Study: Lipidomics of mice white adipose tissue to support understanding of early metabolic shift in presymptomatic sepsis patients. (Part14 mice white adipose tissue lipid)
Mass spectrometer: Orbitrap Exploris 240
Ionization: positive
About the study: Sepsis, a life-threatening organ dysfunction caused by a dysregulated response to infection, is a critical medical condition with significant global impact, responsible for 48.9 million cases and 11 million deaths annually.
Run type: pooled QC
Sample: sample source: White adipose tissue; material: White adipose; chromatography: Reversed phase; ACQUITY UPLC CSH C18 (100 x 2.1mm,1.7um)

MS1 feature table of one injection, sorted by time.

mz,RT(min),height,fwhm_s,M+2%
203.086,7.16,1.8e6,8,-
771.275,7.16,1.7e6,8,-
785.283,7.16,1.4e6,8,-
651.146,7.16,9.6e5,7,-
729.236,7.16,7.3e5,7,-
268.978,7.16,7.0e5,7,-
804.323,7.16,6.8e5,7,-
816.507,7.16,6.5e5,7,-
429.089,7.17,2.9e6,7,25
745.192,7.17,2.7e6,7,-
355.070,7.17,2.2e6,7,21
445.120,7.17,1.6e6,7,27
582.473,7.17,1.3e6,7,-
297.082,7.17,1.2e6,7,-
749.215,7.17,8.3e5,6,65
225.043,7.17,5.7e5,9,-
765.193,7.18,2.6e6,7,55
359.029,7.18,1.8e6,7,-
299.062,7.18,1.6e6,7,-
758.277,7.18,1.4e6,7,-
734.514,7.18,1.4e6,6,-
735.516,7.18,1.1e6,6,-
519.138,7.18,7.3e5,5,-
803.320,7.19,1.7e6,7,-
892.302,7.19,8.3e5,33,-
770.510,7.19,6.7e5,11,-
510.488,7.19,6.3e5,7,-
684.204,7.19,5.9e5,8,-
768.187,7.19,5.7e5,8,-
790.247,7.20,5.4e6,7,57
836.199,7.20,3.2e6,9,66
816.264,7.20,1.6e6,7,-
587.465,7.20,7.0e5,6,-
911.219,7.21,1.4e6,7,-
968.261,7.21,1.3e6,7,106
940.230,7.23,9.4e5,5,65
864.232,7.23,8.9e5,9,-
909.544,7.24,9.1e5,6,-
887.564,7.25,1.8e6,8,-
910.218,7.25,1.4e6,8,-
915.198,7.25,6.1e5,6,-
912.204,7.26,1.6e6,9,-
627.535,7.26,1.1e6,8,-
740.522,7.26,6.6e5,9,-
630.193,7.26,6.5e5,75,-
906.315,7.27,2.0e6,19,70
770.568,7.27,1.2e6,14,-
819.279,7.27,6.6e5,39,-
893.302,7.27,6.4e5,34,-
815.212,7.27,5.7e5,7,-
881.284,7.27,5.5e5,6,-
1000.267,7.28,1.8e6,8,78
1074.289,7.29,8.5e5,7,74
820.526,7.31,2.0e6,7,30
630.510,7.31,1.9e6,7,12
866.524,7.31,7.4e5,8,-
635.465,7.32,9.9e5,7,-
651.438,7.32,8.0e5,7,-
862.288,7.34,2.6e6,7,69
672.497,7.34,2.1e6,11,14
762.530,7.34,6.3e5,11,-
224.128,7.37,9.9e5,105,-
804.265,7.37,5.8e5,7,-
805.267,7.37,5.8e5,5,31
678.568,7.37,5.7e5,6,-
722.512,7.38,1.5e6,14,-
650.536,7.38,1.3e6,7,-
748.528,7.39,1.3e6,9,21
987.218,7.39,6.0e5,10,-
559.433,7.40,9.5e5,5,-
575.407,7.40,6.7e5,6,-
655.491,7.40,5.8e5,7,-
610.507,7.41,6.6e5,6,-
587.427,7.41,5.6e5,7,-
582.473,7.43,1.4e6,7,-
554.478,7.44,1.2e6,8,-
907.315,7.45,1.2e6,10,-
659.527,7.47,7.0e5,6,-
789.233,7.48,2.0e6,7,-
704.557,7.48,9.7e5,10,-
791.231,7.48,8.4e5,5,-
705.592,7.49,5.0e6,8,15
355.070,7.49,7.7e5,10,-
874.160,7.50,6.1e6,8,-
875.158,7.50,6.1e6,8,32
821.259,7.50,9.1e5,6,-
761.168,7.51,2.1e6,7,-
790.232,7.51,1.5e6,7,-
835.220,7.51,1.0e6,7,-
761.132,7.51,8.1e5,7,-
761.293,7.51,7.7e5,5,-
728.559,7.51,7.2e5,9,-
558.486,7.51,6.8e5,7,-
790.538,7.52,6.2e6,8,16
788.233,7.52,3.0e6,5,-
878.241,7.52,2.7e6,7,-
879.242,7.52,2.6e6,9,-
864.230,7.52,2.5e6,8,79
868.242,7.52,1.3e6,7,24
609.593,7.52,6.3e5,5,-
